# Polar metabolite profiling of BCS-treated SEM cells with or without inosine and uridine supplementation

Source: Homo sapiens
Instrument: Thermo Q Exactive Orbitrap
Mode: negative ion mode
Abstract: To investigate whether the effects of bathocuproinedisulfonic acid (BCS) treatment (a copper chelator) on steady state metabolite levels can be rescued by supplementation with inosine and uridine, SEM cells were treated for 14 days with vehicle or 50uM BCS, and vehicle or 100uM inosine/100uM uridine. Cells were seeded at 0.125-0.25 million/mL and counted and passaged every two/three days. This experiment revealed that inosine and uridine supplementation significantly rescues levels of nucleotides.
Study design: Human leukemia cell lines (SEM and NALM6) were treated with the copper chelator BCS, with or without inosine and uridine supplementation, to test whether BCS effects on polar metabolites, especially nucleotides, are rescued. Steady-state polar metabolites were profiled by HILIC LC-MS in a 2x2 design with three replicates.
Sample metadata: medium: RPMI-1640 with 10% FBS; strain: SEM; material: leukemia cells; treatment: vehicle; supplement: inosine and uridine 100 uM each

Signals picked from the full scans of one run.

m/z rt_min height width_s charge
341.013 13.28 3.0e4 7 -
275.041 13.30 8.8e5 22 1
87.009 13.30 4.7e5 28 -
189.956 13.30 5.9e4 20 -
174.964 13.30 4.3e4 16 -
197.996 13.30 4.2e4 43 -
318.047 13.30 4.1e4 24 -
365.975 13.30 3.0e4 19 -
174.939 13.30 2.7e4 19 -
394.757 13.30 2.3e4 7 -
197.010 13.32 1.3e5 22 -
431.047 13.32 8.2e4 35 -
424.054 13.32 4.7e4 23 -
467.049 13.32 3.5e4 6 -
305.015 13.32 2.9e4 13 -
274.057 13.32 2.8e4 11 -
194.047 13.32 2.7e4 13 -
201.005 13.32 2.5e4 11 -
227.021 13.34 2.0e5 25 -
291.072 13.34 6.2e4 19 -
98.743 13.34 2.2e4 6 -
112.990 13.36 3.3e5 26 -
175.034 13.36 7.9e4 68 -
273.062 13.36 7.7e4 18 -
197.997 13.36 4.3e4 44 -
398.017 13.36 3.1e4 17 -
94.984 13.36 2.8e4 13 -
193.025 13.38 4.0e4 45 -
183.001 13.38 2.5e4 8 -
207.031 13.40 3.2e4 27 -
281.249 13.40 2.6e4 8 -
345.047 13.40 2.3e4 8 -
437.057 13.42 3.8e4 30 -
206.031 13.42 3.7e4 62 -
121.001 13.42 3.3e4 16 -
156.003 13.42 3.1e4 24 -
185.119 13.42 2.5e4 14 -
145.100 13.44 7.5e4 22 -
288.950 13.44 6.7e4 142 -
210.042 13.44 3.9e4 92 -
492.932 13.44 3.3e4 23 -
184.026 13.44 3.1e4 46 -
129.023 13.44 2.0e4 5 -
175.018 13.46 7.6e4 28 -
377.037 13.46 5.1e4 33 -
180.031 13.46 3.7e4 27 -
391.052 13.46 3.5e4 36 -
118.006 13.46 3.5e4 74 -
210.034 13.46 3.1e4 73 -
415.052 13.46 3.1e4 10 -
188.021 13.46 2.6e4 16 -
176.034 13.46 2.0e4 17 -
153.114 13.48 1.2e5 25 -
359.026 13.48 1.0e5 16 -
393.031 13.48 8.0e4 14 -
219.042 13.48 3.1e4 95 -
385.042 13.50 5.5e4 41 -
351.057 13.50 5.3e4 70 -
311.005 13.50 3.5e4 23 -
243.180 13.50 2.5e4 14 -
136.864 13.50 2.5e4 24 -
331.031 13.52 4.0e5 85 1
269.030 13.52 3.3e4 27 -
206.047 13.52 3.1e4 16 -
315.000 13.54 6.4e4 19 -
173.083 13.54 3.3e4 27 -
135.972 13.54 3.1e4 26 -
225.041 13.54 2.5e4 14 -
98.743 13.54 2.2e4 18 -
159.068 13.56 3.8e4 64 -
199.099 13.56 2.7e4 10 -
135.047 13.56 2.6e4 19 -
130.052 13.56 2.6e4 8 -
136.941 13.56 2.5e4 10 -
260.873 13.56 2.2e4 13 -
238.892 13.56 2.0e4 6 -
259.010 13.58 2.5e5 16 1
229.036 13.58 4.0e4 38 -
371.975 13.58 3.4e4 27 -
269.212 13.58 3.3e4 24 -
537.054 13.58 2.8e4 23 -
314.887 13.58 2.5e4 18 -
228.161 13.58 2.4e4 8 -
241.003 13.60 2.7e5 14 -
395.046 13.60 4.6e4 19 -
445.062 13.60 3.1e4 17 -
281.015 13.60 2.9e4 15 -
167.995 13.60 2.4e4 10 -
155.036 13.60 2.1e4 5 -
210.993 13.62 1.2e5 14 -
479.049 13.62 3.9e4 14 -
164.029 13.62 2.9e4 12 -
174.939 13.62 2.3e4 8 -
178.052 13.62 2.2e4 8 -
336.058 13.64 2.4e5 16 1
273.025 13.64 2.3e5 24 -
380.047 13.64 9.8e4 16 -
92.027 13.64 2.9e4 6 -
112.990 13.66 3.1e5 48 -
231.052 13.66 4.1e4 23 -
